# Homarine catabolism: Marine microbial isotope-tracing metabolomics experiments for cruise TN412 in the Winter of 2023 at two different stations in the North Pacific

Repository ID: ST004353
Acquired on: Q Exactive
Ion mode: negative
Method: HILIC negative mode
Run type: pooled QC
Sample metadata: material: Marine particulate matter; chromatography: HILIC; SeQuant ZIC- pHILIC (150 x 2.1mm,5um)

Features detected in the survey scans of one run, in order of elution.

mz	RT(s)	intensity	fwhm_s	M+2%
114.935	125	5.7e4	17	-
224.985	126	1.5e5	7	-
61.027	126	7.4e4	9	-
211.912	126	6.6e4	12	-
738.758	126	6.0e4	19	-
125.060	126	4.4e4	9	-
131.035	127	4.3e5	8	-
171.067	127	4.1e5	8	-
157.051	127	3.7e5	18	-
186.078	127	3.0e5	8	-
198.078	127	1.8e5	8	-
214.080	127	1.8e5	26	-
119.060	127	1.4e5	18	-
160.051	127	1.2e5	7	-
188.094	127	9.9e4	16	-
184.062	127	9.9e4	10	-
115.029	127	9.6e4	5	-
203.093	127	8.3e4	16	-
183.067	127	8.3e4	7	-
156.056	127	8.2e4	10	-
176.082	127	8.1e4	13	-
199.170	127	8.0e4	14	-
117.045	127	7.8e4	11	-
201.078	127	7.7e4	15	-
228.089	127	5.9e4	16	-
201.089	127	5.9e4	4	-
462.850	127	5.7e4	12	-
124.971	127	5.2e4	17	-
199.062	127	4.4e4	10	-
199.007	128	1.4e5	5	-
193.108	128	1.3e5	6	-
105.055	128	1.2e5	5	-
179.038	128	9.5e4	6	-
210.078	128	8.4e4	17	-
148.062	128	8.2e4	39	-
215.010	128	7.5e4	5	-
169.051	128	7.0e4	7	-
548.818	128	5.9e4	13	-
137.024	129	1.3e5	6	-
138.019	129	1.2e5	13	-
129.055	129	9.8e4	15	-
93.033	130	2.9e5	194	-
229.156	130	6.7e4	16	-
89.023	130	5.8e4	16	-
149.060	131	4.1e5	6	-
61.001	132	4.3e5	18	-
235.121	132	1.0e5	12	-
367.213	132	8.4e4	15	-
202.952	132	5.7e4	20	-
171.011	133	4.2e5	5	-
154.087	133	7.3e4	20	-
146.024	133	4.7e4	51	-
111.055	133	4.5e5	8	-
66.009	133	4.5e5	4	-
134.035	133	4.2e5	5	-
122.035	133	3.8e5	4	-
65.997	133	3.6e5	8	-
95.024	133	3.5e5	9	-
96.056	133	2.8e5	24	-
108.056	133	2.8e5	4	-
177.078	133	2.8e5	7	-
138.066	133	2.7e5	9	-
162.067	133	2.5e5	23	-
172.062	133	2.4e5	4	-
67.029	133	2.4e5	14	-
173.083	133	2.3e5	21	-
116.024	133	2.2e5	4	-
198.078	133	2.2e5	8	-
108.019	133	2.2e5	13	-
93.008	133	2.2e5	5	-
134.071	133	2.1e5	9	-
135.067	133	2.0e5	4	-
161.083	133	1.9e5	4	-
104.024	133	1.5e5	5	-
93.018	133	1.5e5	5	-
93.000	133	1.5e5	4	-
200.094	133	1.5e5	5	-
173.046	133	1.5e5	5	-
160.051	133	1.4e5	24	-
225.089	133	1.4e5	9	-
283.119	133	1.3e5	10	-
190.073	133	1.3e5	9	-
98.035	133	1.3e5	9	-
160.062	133	1.2e5	30	-
165.077	133	1.2e5	10	-
174.078	133	1.1e5	24	-
127.050	133	1.0e5	5	-
100.039	133	1.0e5	40	-
158.072	133	9.8e4	17	-
122.071	133	9.3e4	28	-
188.057	133	8.9e4	17	-
109.051	133	8.8e4	16	-
93.045	133	8.7e4	11	-
139.050	133	8.5e4	10	-
164.046	133	7.9e4	31	-
110.024	133	7.7e4	20	-
211.074	133	7.4e4	10	-
204.089	133	7.3e4	18	-
140.046	133	6.9e4	6	-
146.054	133	5.9e4	26	-
87.008	133	5.6e4	18	-
114.935	133	5.6e4	8	-
239.140	133	5.0e4	12	-
92.021	134	3.0e5	5	-
98.955	134	1.9e5	7	-
305.125	134	7.5e4	5	-
61.036	134	7.2e4	21	-
348.388	134	6.6e4	4	-
131.070	136	2.4e5	4	-
183.102	136	2.0e5	6	-
213.044	136	1.6e5	6	-
95.975	136	4.3e4	11	-
155.071	137	2.1e5	4	-
157.086	137	1.1e5	7	-
143.071	137	9.1e4	5	-
151.039	137	5.1e4	13	-
108.044	137	4.4e4	10	-
237.124	138	4.5e5	17	-
199.105	138	1.5e5	5	-
185.083	138	1.2e5	24	-
431.244	138	1.1e5	5	-
398.210	138	1.1e5	5	-
208.110	138	1.1e5	9	-
199.061	138	9.2e4	5	-
169.086	138	8.3e4	7	-
201.124	138	8.1e4	6	-
115.039	138	6.3e4	15	-
143.035	138	4.7e4	15	-
207.103	138	4.5e4	5	-
233.103	139	1.3e5	5	-
122.071	139	8.3e4	15	-
214.081	140	1.9e5	43	-
389.871	140	9.7e4	3	-
352.895	140	5.9e4	20	-
159.102	140	4.9e4	7	-
74.993	141	2.8e5	13	-
601.801	141	5.3e4	16	-
378.874	141	5.2e4	29	-
148.112	141	5.1e4	33	-
206.937	141	4.6e4	9	-
75.993	142	5.6e4	17	-
108.019	143	2.0e5	4	-
108.056	143	2.0e5	28	-
111.019	143	1.3e5	55	-
209.045	143	1.2e5	8	-
125.035	143	1.1e5	47	-
96.008	143	8.3e4	9	-
120.019	143	7.4e4	23	-
84.027	143	7.2e4	26	-
125.071	143	6.7e4	7	-
515.832	143	6.6e4	27	-
76.003	143	6.3e4	21	-
184.007	143	5.9e4	14	-
90.970	143	5.8e4	14	-
182.955	143	4.3e4	5	-
265.130	144	9.5e4	8	-
183.067	144	9.1e4	15	-
495.836	144	8.3e4	9	-
76.990	144	5.4e4	41	-
61.004	144	6.2e4	31	-
462.850	145	8.1e4	14	-
61.027	145	7.8e4	18	-
548.818	145	7.6e4	7	-
215.010	145	5.0e4	23	-
140.965	146	1.8e5	40	-
216.089	146	1.2e5	14	-
135.055	146	1.1e5	14	-
133.040	146	1.0e5	13	-
119.024	146	1.0e5	13	-
108.039	146	9.3e4	15	-
147.030	146	7.2e4	28	-
218.105	147	4.4e4	5	-
134.035	148	3.7e5	29	-
171.067	148	3.7e5	14	-
159.067	148	3.4e5	12	-
186.078	148	3.4e5	22	-
90.009	148	2.7e5	14	-
162.067	148	2.1e5	18	-
175.062	148	2.1e5	26	-
146.071	148	2.1e5	14	-
97.040	148	2.0e5	26	-
149.046	148	1.8e5	19	-
173.083	148	1.8e5	8	-
89.013	148	1.7e5	9	-
74.024	148	1.2e5	36	-
162.078	148	1.2e5	9	-
114.019	148	1.2e5	22	-
202.073	148	1.1e5	16	-
161.046	148	1.1e5	25	-
164.082	148	8.5e4	28	-
135.030	148	8.3e4	11	-
113.035	148	8.0e4	7	-
228.089	148	7.2e4	14	-
140.046	148	6.7e4	14	-
191.057	148	6.2e4	11	-
211.074	148	5.6e4	10	-
151.051	148	4.5e4	6	-
148.051	149	4.1e5	26	-
131.035	149	3.8e5	17	-
107.024	149	2.9e5	26	-
